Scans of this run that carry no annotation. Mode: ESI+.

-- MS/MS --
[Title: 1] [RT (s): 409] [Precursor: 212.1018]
mz | relative abundance
101.0610 | 24
105.0344 | 88
106.0357 | 24
110.9811 | 27
149.0621 | 100
152.0056 | 22
166.1063 | 33
169.0785 | 25
170.0933 | 14
185.0724 | 20
194.1288 | 7

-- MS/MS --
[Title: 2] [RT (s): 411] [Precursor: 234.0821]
mz | relative abundance
125.0303 | 58
151.1003 | 87
157.0289 | 85
162.9880 | 55
175.0311 | 59
175.0732 | 64
175.1284 | 85
178.1056 | 97
187.0654 | 47
191.0751 | 60
192.0876 | 65
197.0842 | 12
212.9953 | 54
214.1166 | 58
234.0842 | 100

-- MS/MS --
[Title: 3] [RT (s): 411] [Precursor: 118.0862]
mz | relative abundance
93.0454 | 14
114.9807 | 11
118.0868 | 100

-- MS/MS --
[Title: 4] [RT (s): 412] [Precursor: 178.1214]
mz | relative abundance
91.0487 | 66
119.0467 | 100
122.8505 | 40
133.9687 | 24
136.0776 | 46
139.0267 | 20
156.9368 | 68

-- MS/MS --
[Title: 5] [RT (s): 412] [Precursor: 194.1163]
mz | relative abundance
89.0567 | 26
136.9834 | 33
138.9048 | 40
140.9977 | 30
142.9589 | 12
172.2049 | 5
178.0684 | 47
178.9768 | 39
194.1172 | 100

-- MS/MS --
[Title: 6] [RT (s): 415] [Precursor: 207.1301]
mz | relative abundance
138.8744 | 27
149.0959 | 28
165.1190 | 32
166.0961 | 29
189.1127 | 33
191.1026 | 25
191.1245 | 29
205.1062 | 23
207.1332 | 100

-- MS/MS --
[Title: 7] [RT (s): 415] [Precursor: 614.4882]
mz | relative abundance
89.0604 | 27
253.9187 | 36
265.1681 | 33
270.9579 | 32
300.0727 | 29
301.2101 | 27
337.1019 | 62
339.1122 | 34
349.1902 | 27
365.1401 | 37
367.1331 | 25
386.8773 | 30
403.0696 | 34
403.2612 | 28
404.8315 | 25
411.3488 | 25
523.2433 | 33
523.2797 | 26
544.0717 | 27
579.3205 | 31
611.2937 | 25
614.4843 | 100

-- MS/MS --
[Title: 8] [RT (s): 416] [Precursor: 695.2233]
mz | relative abundance
164.9018 | 33
177.0486 | 49
180.0073 | 38
190.0213 | 35
226.9471 | 31
257.1661 | 41
295.1619 | 34
306.8734 | 39
318.3197 | 41
319.2105 | 36
327.1147 | 37
337.1022 | 72
339.1120 | 50
353.0742 | 59
381.1093 | 100
381.2015 | 42
383.1056 | 37
524.4715 | 48
610.4140 | 34
621.3209 | 32
653.9294 | 29
692.5045 | 47

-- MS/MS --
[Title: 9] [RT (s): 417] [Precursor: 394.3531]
mz | relative abundance
87.1200 | 32
105.0299 | 61
107.0708 | 54
109.0981 | 34
133.0911 | 52
167.0632 | 45
195.1199 | 100
251.1166 | 32
264.1234 | 48
269.9997 | 32
284.0297 | 35
295.0627 | 41
315.3015 | 33
323.1182 | 42
323.2861 | 39
325.2405 | 37
337.1066 | 92
338.1132 | 33
353.2840 | 44
354.2411 | 43
377.3231 | 67
378.3154 | 35

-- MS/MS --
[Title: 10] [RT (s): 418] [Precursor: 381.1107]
mz | relative abundance
176.0686 | 27
237.0683 | 28
259.0470 | 19
267.1493 | 26
290.7693 | 28
293.1400 | 13
313.2049 | 20
338.0950 | 7
339.1045 | 14
354.0054 | 3
365.3031 | 21
379.1974 | 14
379.2864 | 14
379.3174 | 10
381.1064 | 100

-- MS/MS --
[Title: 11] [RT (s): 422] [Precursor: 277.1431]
mz | relative abundance
97.0040 | 87
102.9684 | 69
117.0684 | 79
132.1070 | 100
149.0183 | 82
157.0240 | 49
162.9956 | 57
166.0731 | 69
175.1495 | 90
191.0836 | 96
191.1658 | 69
217.0820 | 73
233.1367 | 98
261.0475 | 90

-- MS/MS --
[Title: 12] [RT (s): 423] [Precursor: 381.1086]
mz | relative abundance
144.0663 | 22
164.9275 | 47
175.1284 | 41
233.1277 | 56
243.0278 | 34
251.0490 | 100
252.0502 | 39
263.1199 | 36
275.3240 | 52
279.9410 | 53
303.2940 | 41
313.2017 | 30
321.2383 | 23
334.2104 | 26
337.0947 | 17
337.2188 | 26
338.0991 | 26
341.0037 | 23
342.1095 | 34
358.2260 | 38
367.2691 | 43
381.1066 | 97

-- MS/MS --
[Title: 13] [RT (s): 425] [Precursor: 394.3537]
mz | relative abundance
127.1307 | 38
145.1061 | 50
151.1590 | 47
174.1591 | 44
175.1311 | 34
189.1266 | 27
195.1215 | 87
196.1311 | 37
237.1452 | 32
276.1229 | 24
293.2154 | 26
298.2575 | 21
303.2734 | 34
307.2709 | 36
321.2277 | 36
337.1107 | 100
338.1284 | 53
349.1867 | 26
377.3289 | 25
378.3380 | 66
390.2827 | 38
392.2880 | 28

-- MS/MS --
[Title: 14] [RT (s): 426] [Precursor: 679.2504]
mz | relative abundance
188.9489 | 3
213.1230 | 3
233.0792 | 3
251.1234 | 3
261.1133 | 4
271.8455 | 3
337.1049 | 49
338.1084 | 11
365.1373 | 100
365.1924 | 5
366.1371 | 37
366.4101 | 3
499.3333 | 3

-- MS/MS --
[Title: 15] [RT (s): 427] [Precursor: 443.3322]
mz | relative abundance
122.9211 | 19
132.1002 | 22
151.1101 | 16
181.1856 | 24
181.9248 | 16
194.9941 | 25
233.0773 | 25
234.0878 | 18
258.9610 | 17
263.0136 | 21
266.0527 | 22
285.0595 | 18
303.9418 | 16
333.1066 | 21
334.9995 | 22
337.1006 | 28
347.3119 | 19
356.1035 | 17
389.0309 | 15
441.3102 | 16
441.3729 | 16
443.3347 | 100

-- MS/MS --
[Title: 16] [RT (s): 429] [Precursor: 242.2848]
mz | relative abundance
85.0986 | 20
99.1202 | 19
100.0466 | 19
105.0322 | 14
125.0304 | 8
141.0900 | 13
143.1065 | 16
159.0231 | 4
164.1015 | 4
165.0910 | 16
201.1797 | 12
223.9479 | 14
225.1483 | 4
242.2870 | 100

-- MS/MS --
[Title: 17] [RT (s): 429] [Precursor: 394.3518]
mz | relative abundance
93.8584 | 5
133.0845 | 45
168.1083 | 32
177.1123 | 58
184.1085 | 50
195.1296 | 55
295.0975 | 30
333.0705 | 5
335.6804 | 32
337.1019 | 100
337.2008 | 27
338.0991 | 46
345.1830 | 52
350.2090 | 42
350.3169 | 12
366.7604 | 27
375.2872 | 44
377.3218 | 92
379.3066 | 35
389.4547 | 27

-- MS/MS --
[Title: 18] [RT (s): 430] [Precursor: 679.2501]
mz | relative abundance
161.0195 | 3
195.0022 | 3
243.1059 | 4
246.0740 | 3
331.8486 | 3
337.1067 | 46
337.1784 | 5
338.1058 | 12
339.1092 | 3
340.1084 | 3
365.1366 | 100
366.1389 | 26
366.1957 | 4
366.2271 | 5
427.0988 | 3

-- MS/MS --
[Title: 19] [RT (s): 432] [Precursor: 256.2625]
mz | relative abundance
82.9411 | 8
88.0819 | 9
99.0824 | 11
102.0385 | 8
102.0947 | 14
103.1055 | 7
115.0744 | 10
149.1370 | 8
163.0715 | 12
175.1519 | 8
195.1354 | 8
197.1202 | 9
198.0983 | 10
211.2088 | 12
213.1401 | 8
223.1569 | 7
239.1508 | 8
239.8708 | 6
241.1162 | 9
245.8369 | 9
254.1909 | 10
256.2658 | 100

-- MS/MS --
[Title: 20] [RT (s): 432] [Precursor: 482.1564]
mz | relative abundance
81.0672 | 39
107.0893 | 29
156.0464 | 40
164.9937 | 39
167.0067 | 32
177.1172 | 36
183.1788 | 17
227.1777 | 24
241.1440 | 26
261.0279 | 31
335.2937 | 31
337.1026 | 100
338.1073 | 60
339.1041 | 28
365.1397 | 47
427.1355 | 27
448.3528 | 21
465.3743 | 37
466.3705 | 32
467.3215 | 41
475.8469 | 32
480.3410 | 30

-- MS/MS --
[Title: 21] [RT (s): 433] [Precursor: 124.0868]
mz | relative abundance
78.0919 | 11
82.0277 | 11
107.9552 | 5
124.0870 | 100

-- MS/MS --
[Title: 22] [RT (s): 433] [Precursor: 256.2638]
mz | relative abundance
89.0586 | 16
114.0915 | 15
123.0798 | 15
139.1135 | 24
163.0769 | 16
163.1048 | 8
176.9827 | 7
179.9568 | 7
186.9513 | 2
195.2107 | 19
197.1876 | 17
199.0874 | 20
218.1260 | 34
219.2077 | 15
233.9084 | 17
237.2248 | 20
239.1527 | 17
240.1484 | 20
256.2675 | 100

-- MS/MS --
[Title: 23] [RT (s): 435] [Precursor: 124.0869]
mz | relative abundance
82.0293 | 11
91.0257 | 15
124.0848 | 100

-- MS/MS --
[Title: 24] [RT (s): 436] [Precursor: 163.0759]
mz | relative abundance
105.0350 | 85
117.9797 | 21
122.0870 | 27
163.0734 | 100

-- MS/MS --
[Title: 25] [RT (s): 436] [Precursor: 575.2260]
mz | relative abundance
86.0988 | 36
137.0995 | 18
195.0964 | 27
231.1738 | 25
233.0241 | 21
233.0722 | 21
258.9828 | 32
259.0916 | 22
261.1044 | 41
262.1112 | 43
263.1259 | 21
337.1066 | 100
338.1068 | 26
340.1117 | 22
365.1339 | 52
366.1336 | 22
366.1555 | 18
383.9849 | 21
385.9857 | 22
395.3759 | 23
413.3785 | 24
573.3491 | 19

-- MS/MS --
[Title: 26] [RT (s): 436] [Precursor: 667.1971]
mz | relative abundance
151.0071 | 11
234.0812 | 12
234.9549 | 11
260.2319 | 12
269.2293 | 10
302.2109 | 11
323.1716 | 11
324.9644 | 10
337.1026 | 32
338.1018 | 10
353.0741 | 100
354.0875 | 10
360.0862 | 12
365.1357 | 18
453.2737 | 14
505.3289 | 10
513.3365 | 17
518.8956 | 11
552.8132 | 12
581.4219 | 12
650.3094 | 11
655.9025 | 10

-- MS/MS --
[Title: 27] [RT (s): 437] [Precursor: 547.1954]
mz | relative abundance
87.0403 | 10
165.9347 | 8
174.0697 | 14
184.1352 | 9
184.8993 | 6
189.1564 | 7
233.0795 | 23
233.1214 | 9
234.0825 | 8
283.1728 | 6
287.6897 | 6
322.8932 | 7
336.9594 | 6
337.1033 | 100
338.1079 | 23
339.1046 | 7
340.7061 | 7
420.9670 | 8
520.8586 | 10
545.3545 | 11
545.3983 | 9
545.4308 | 11

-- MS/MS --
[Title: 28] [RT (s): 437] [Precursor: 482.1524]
mz | relative abundance
117.0102 | 16
132.9834 | 21
133.0843 | 26
155.1018 | 18
163.0817 | 21
166.0858 | 16
199.2134 | 20
234.1545 | 14
289.2292 | 22
291.9502 | 17
297.2453 | 24
325.6782 | 16
336.6857 | 19
337.1036 | 100
338.1072 | 40
339.1156 | 22
357.2105 | 15
367.1482 | 17
385.3420 | 23
387.3190 | 16
461.3251 | 20
465.3943 | 25

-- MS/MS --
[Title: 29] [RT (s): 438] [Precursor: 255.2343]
mz | relative abundance
80.9474 | 41
84.8712 | 18
100.0882 | 47
108.9778 | 5
111.0817 | 37
133.0821 | 35
150.0781 | 41
164.0810 | 47
195.0106 | 39
199.0536 | 40
199.0985 | 44
208.9962 | 50
219.2019 | 41
239.1481 | 100
255.2317 | 50

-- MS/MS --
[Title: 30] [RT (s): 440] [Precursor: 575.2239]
mz | relative abundance
163.0766 | 19
189.1126 | 19
214.9782 | 17
227.1987 | 18
233.0750 | 25
239.1356 | 23
241.1410 | 16
262.9520 | 23
318.9654 | 18
337.1065 | 71
337.1709 | 16
338.1111 | 24
339.1082 | 16
361.1586 | 17
365.1349 | 100
411.0542 | 18
424.7971 | 26
438.2291 | 20
496.4171 | 30
498.4224 | 17
507.8929 | 20
540.8675 | 19

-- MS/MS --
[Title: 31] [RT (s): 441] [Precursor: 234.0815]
mz | relative abundance
125.0902 | 38
153.8985 | 5
168.9493 | 31
174.0121 | 37
176.0647 | 43
176.0898 | 38
181.1640 | 57
194.0762 | 62
216.1661 | 31
234.0798 | 100

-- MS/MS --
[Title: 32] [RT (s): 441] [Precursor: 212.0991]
mz | relative abundance
83.0933 | 41
105.0298 | 40
105.0503 | 16
138.1257 | 37
149.0594 | 100
150.0634 | 44
152.0080 | 77
152.9998 | 26
186.8832 | 7
193.0032 | 25
194.0169 | 34
195.1216 | 33
196.1670 | 9

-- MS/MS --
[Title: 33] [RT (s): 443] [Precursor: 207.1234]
mz | relative abundance
139.0431 | 27
148.0879 | 26
149.0547 | 84
149.0887 | 81
151.0098 | 95
165.1142 | 97
166.0987 | 69
166.1167 | 100

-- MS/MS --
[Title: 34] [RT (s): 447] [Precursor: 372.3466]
mz | relative abundance
106.0940 | 40
149.0596 | 36
151.1345 | 38
177.9969 | 5
181.9891 | 19
262.2340 | 31
285.1702 | 57
286.1916 | 50
311.3014 | 27
312.3053 | 41
315.1520 | 45
324.9184 | 29
331.3565 | 35
354.3201 | 30
355.0651 | 28
368.2119 | 23
372.3421 | 100

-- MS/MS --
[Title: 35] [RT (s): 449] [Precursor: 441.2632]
mz | relative abundance
115.0810 | 53
121.0659 | 80
121.0987 | 57
121.1140 | 42
163.1505 | 100
176.0715 | 57
185.8983 | 58
206.8924 | 51
216.9240 | 51
230.0483 | 40
233.0746 | 69
240.2377 | 54
250.1478 | 48
257.1473 | 51
324.0448 | 60
381.2640 | 49
389.0584 | 41
400.1818 | 48
425.3141 | 58
438.9749 | 41
439.2623 | 44
439.3373 | 58

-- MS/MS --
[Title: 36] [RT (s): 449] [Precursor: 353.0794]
mz | relative abundance
97.0530 | 41
99.0627 | 50
113.0788 | 33
131.0900 | 24
140.0623 | 35
147.0834 | 30
148.0976 | 39
152.0964 | 48
164.9275 | 38
168.8693 | 33
201.1796 | 41
233.0791 | 24
279.2696 | 30
283.7588 | 30
295.0904 | 31
306.9224 | 34
313.2369 | 42
313.3003 | 39
318.7953 | 48
331.3021 | 35
351.2152 | 100
353.0772 | 58

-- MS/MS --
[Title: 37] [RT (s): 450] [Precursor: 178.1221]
mz | relative abundance
91.0525 | 12
97.0784 | 19
111.0629 | 20
111.0859 | 37
119.0490 | 60
121.0789 | 27
144.1617 | 3
160.0851 | 26
178.1243 | 100

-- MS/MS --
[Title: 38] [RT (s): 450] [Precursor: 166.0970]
mz | relative abundance
103.0531 | 17
119.0468 | 14
123.0577 | 16
124.0887 | 65
125.0859 | 17
137.0323 | 14
138.1212 | 13
150.0685 | 16
166.0986 | 100

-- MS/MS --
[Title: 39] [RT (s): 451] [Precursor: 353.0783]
mz | relative abundance
95.0173 | 21
98.9203 | 31
101.0430 | 37
113.0788 | 24
115.1129 | 25
117.0705 | 19
142.1164 | 32
147.0833 | 28
174.1302 | 21
201.1626 | 27
216.9267 | 21
231.1439 | 21
318.3304 | 22
331.3022 | 55
331.3419 | 20
332.3051 | 20
335.2954 | 29
351.1200 | 22
351.1715 | 27
351.2109 | 100
351.2653 | 22
353.0777 | 50

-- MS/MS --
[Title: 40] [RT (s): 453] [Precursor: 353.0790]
mz | relative abundance
93.0359 | 22
113.0768 | 25
132.0888 | 24
147.0810 | 28
151.0930 | 28
152.0008 | 24
175.1363 | 23
225.1154 | 28
229.2023 | 27
264.2724 | 23
283.0360 | 25
295.1621 | 25
296.2799 | 20
307.2534 | 23
313.2933 | 22
331.2988 | 100
332.3053 | 20
337.2188 | 20
351.1133 | 24
351.1684 | 42
351.2112 | 59
353.0789 | 49

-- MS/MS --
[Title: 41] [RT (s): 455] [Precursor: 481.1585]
mz | relative abundance
105.0668 | 42
135.0755 | 37
223.0623 | 26
244.8380 | 36
261.1087 | 15
283.0361 | 26
293.1712 | 28
312.0632 | 23
325.1479 | 22
337.1051 | 100
337.2007 | 24
338.0663 | 28
338.1091 | 54
339.1125 | 28
356.1824 | 28
366.1667 | 29
418.2436 | 22
420.0220 | 19
423.2956 | 24
463.2704 | 23
465.3778 | 15
466.3775 | 28

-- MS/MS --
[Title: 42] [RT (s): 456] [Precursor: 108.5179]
mz | relative abundance
97.5138 | 100

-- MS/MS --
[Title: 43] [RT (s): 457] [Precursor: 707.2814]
mz | relative abundance
161.0954 | 17
163.0769 | 13
180.9690 | 13
184.0842 | 13
211.9900 | 12
216.9328 | 14
233.0732 | 12
259.8511 | 17
260.9225 | 12
261.2244 | 12
337.1072 | 24
350.2909 | 11
353.0456 | 10
355.8824 | 14
365.1365 | 100
365.1860 | 15
366.1369 | 26
367.2135 | 11
393.2218 | 11
395.0568 | 10
635.9293 | 13
651.8885 | 13

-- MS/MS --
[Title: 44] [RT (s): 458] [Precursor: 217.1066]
mz | relative abundance
75.8820 | 87
93.0704 | 79
105.0362 | 100
181.0866 | 54
189.1293 | 89
195.0941 | 96

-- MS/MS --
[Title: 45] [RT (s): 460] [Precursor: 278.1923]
mz | relative abundance
108.0873 | 56
138.9118 | 45
151.0073 | 38
151.1124 | 36
155.0820 | 42
162.0477 | 42
189.1537 | 48
191.0860 | 38
195.0661 | 32
233.1275 | 43
278.1910 | 100

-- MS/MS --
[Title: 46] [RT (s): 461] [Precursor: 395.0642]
mz | relative abundance
80.9474 | 35
83.0570 | 29
104.0037 | 34
155.0870 | 27
159.1307 | 33
168.0385 | 28
173.0563 | 26
177.0459 | 28
199.1237 | 36
231.0441 | 27
238.2697 | 26
283.2599 | 27
291.1493 | 39
327.2334 | 38
336.7405 | 31
337.1099 | 100
349.2011 | 33
353.2822 | 27
373.2446 | 36
377.3271 | 36
393.2153 | 32
393.2969 | 26

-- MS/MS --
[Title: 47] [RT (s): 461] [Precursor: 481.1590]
mz | relative abundance
109.1044 | 19
118.0835 | 14
139.0899 | 18
167.0376 | 14
207.1381 | 12
217.1141 | 15
228.1196 | 16
242.8387 | 12
294.8205 | 13
305.2460 | 13
323.1827 | 16
337.1029 | 100
338.1076 | 16
338.1792 | 17
338.7863 | 15
341.3303 | 13
362.9515 | 15
364.0013 | 13
398.2789 | 15
415.3617 | 15
446.3392 | 13
478.1959 | 13

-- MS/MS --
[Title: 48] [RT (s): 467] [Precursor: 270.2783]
mz | relative abundance
174.0987 | 29
189.9995 | 25
194.2480 | 9
198.1209 | 23
230.1417 | 19
231.9758 | 6
237.1420 | 6
248.9136 | 27
248.9795 | 22
270.2794 | 100

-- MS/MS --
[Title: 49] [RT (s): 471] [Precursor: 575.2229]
mz | relative abundance
147.0760 | 22
233.0760 | 24
239.0497 | 22
241.2244 | 17
255.2317 | 16
263.1359 | 20
283.7653 | 21
284.7103 | 26
308.1074 | 22
337.1037 | 100
338.1094 | 21
344.4258 | 16
349.1974 | 17
360.3206 | 20
365.1363 | 72
366.1416 | 18
381.3102 | 16
445.2354 | 15
516.8696 | 23
531.0520 | 18
573.3647 | 26
573.4409 | 18

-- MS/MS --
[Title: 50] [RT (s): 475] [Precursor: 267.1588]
mz | relative abundance
81.0673 | 100
125.0325 | 51
136.0637 | 59
151.0831 | 78
205.1120 | 81
208.0060 | 85
226.9862 | 69
227.1270 | 70
233.1823 | 60
259.1081 | 64

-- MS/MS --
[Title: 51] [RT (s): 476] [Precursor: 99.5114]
mz | relative abundance
97.0099 | 100
99.5092 | 22

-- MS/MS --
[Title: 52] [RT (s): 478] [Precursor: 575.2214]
mz | relative abundance
87.0430 | 39
87.0589 | 25
203.1298 | 22
215.1240 | 25
216.9208 | 22
261.1066 | 65
263.1197 | 22
265.1129 | 28
285.0760 | 23
299.2123 | 23
311.2626 | 23
319.1607 | 23
337.1020 | 100
342.8965 | 30
354.8401 | 24
365.1359 | 98
366.1356 | 28
367.2891 | 22
394.7876 | 23
400.7820 | 24
493.3477 | 23
519.9880 | 24

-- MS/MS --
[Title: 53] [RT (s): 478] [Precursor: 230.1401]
mz | relative abundance
148.0890 | 25
149.0619 | 30
149.0959 | 37
154.0120 | 40
162.9980 | 35
184.8885 | 29
187.0680 | 26
188.9760 | 33
189.1072 | 37
190.1145 | 12
190.8992 | 24
230.1425 | 100

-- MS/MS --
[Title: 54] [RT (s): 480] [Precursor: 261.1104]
mz | relative abundance
103.0491 | 82
137.8760 | 98
146.1039 | 97
167.1123 | 67
179.1285 | 91
200.1125 | 67
202.0942 | 67
204.0544 | 26
209.1113 | 52
210.8800 | 86
214.7483 | 98
220.1121 | 100
237.8957 | 55
245.1117 | 64

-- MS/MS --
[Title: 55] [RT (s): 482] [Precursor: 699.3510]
mz | relative abundance
115.0746 | 22
133.0868 | 18
175.1285 | 21
176.0663 | 18
231.0021 | 22
247.2513 | 21
291.2141 | 18
297.8835 | 20
334.1379 | 17
337.1032 | 100
337.1570 | 19
338.1129 | 43
339.1088 | 31
354.2643 | 18
355.0766 | 18
365.1290 | 19
377.3579 | 25
411.3653 | 19
524.3994 | 19
632.8502 | 20
697.4785 | 17
697.6465 | 22

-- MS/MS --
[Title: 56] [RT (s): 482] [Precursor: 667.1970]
mz | relative abundance
87.0421 | 38
117.0892 | 50
137.1069 | 40
175.1327 | 75
176.1375 | 33
213.0506 | 40
232.8396 | 39
262.1988 | 38
287.2756 | 32
331.2518 | 35
337.1136 | 64
338.1052 | 33
348.1772 | 38
351.1657 | 34
353.0813 | 100
365.1366 | 37
430.9037 | 37
447.3105 | 33
465.8411 | 40
471.2669 | 35
627.3266 | 34
650.8434 | 40

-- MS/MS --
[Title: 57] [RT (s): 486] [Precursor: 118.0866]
mz | relative abundance
117.6239 | 14
117.9799 | 28
118.0864 | 100
118.1224 | 21
118.2845 | 10

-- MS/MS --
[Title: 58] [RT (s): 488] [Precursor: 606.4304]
mz | relative abundance
76.0743 | 37
83.0842 | 39
87.0447 | 72
98.9821 | 81
101.0958 | 42
115.0895 | 44
183.1790 | 37
201.1344 | 40
261.1181 | 35
279.1798 | 40
284.1003 | 40
311.2874 | 37
331.7256 | 38
337.1059 | 100
338.1084 | 39
343.2612 | 44
360.2717 | 44
365.1336 | 48
394.8787 | 36
470.3564 | 49
534.3555 | 45
606.4250 | 36

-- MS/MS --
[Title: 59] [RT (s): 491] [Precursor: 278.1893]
mz | relative abundance
105.0688 | 44
110.0555 | 30
151.1468 | 30
164.0760 | 42
179.1046 | 36
184.2190 | 9
191.0846 | 42
199.9860 | 30
203.8273 | 4
205.1690 | 34
212.1115 | 27
232.0698 | 31
233.1291 | 100
234.1396 | 46
236.9310 | 40
261.1023 | 25
278.1913 | 38

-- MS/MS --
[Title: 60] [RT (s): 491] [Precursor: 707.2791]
mz | relative abundance
87.0385 | 10
107.9738 | 12
175.1284 | 13
184.8833 | 8
201.1176 | 8
226.9487 | 16
247.2137 | 13
273.0266 | 8
280.2671 | 8
302.1182 | 9
337.0993 | 9
365.1364 | 100
366.1384 | 19
382.4292 | 8
396.9117 | 8
409.3115 | 10
427.2430 | 8
449.1788 | 12
519.3495 | 11
622.4219 | 10
661.7253 | 8
699.4272 | 10

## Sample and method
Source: Homo sapiens
Acquired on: maXis
Preparation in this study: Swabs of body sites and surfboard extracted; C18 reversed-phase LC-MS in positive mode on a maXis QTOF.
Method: C18 reversed phase, positive mode, maXis
Title: Surferbiome Ireland
Tags: surfer, american gut
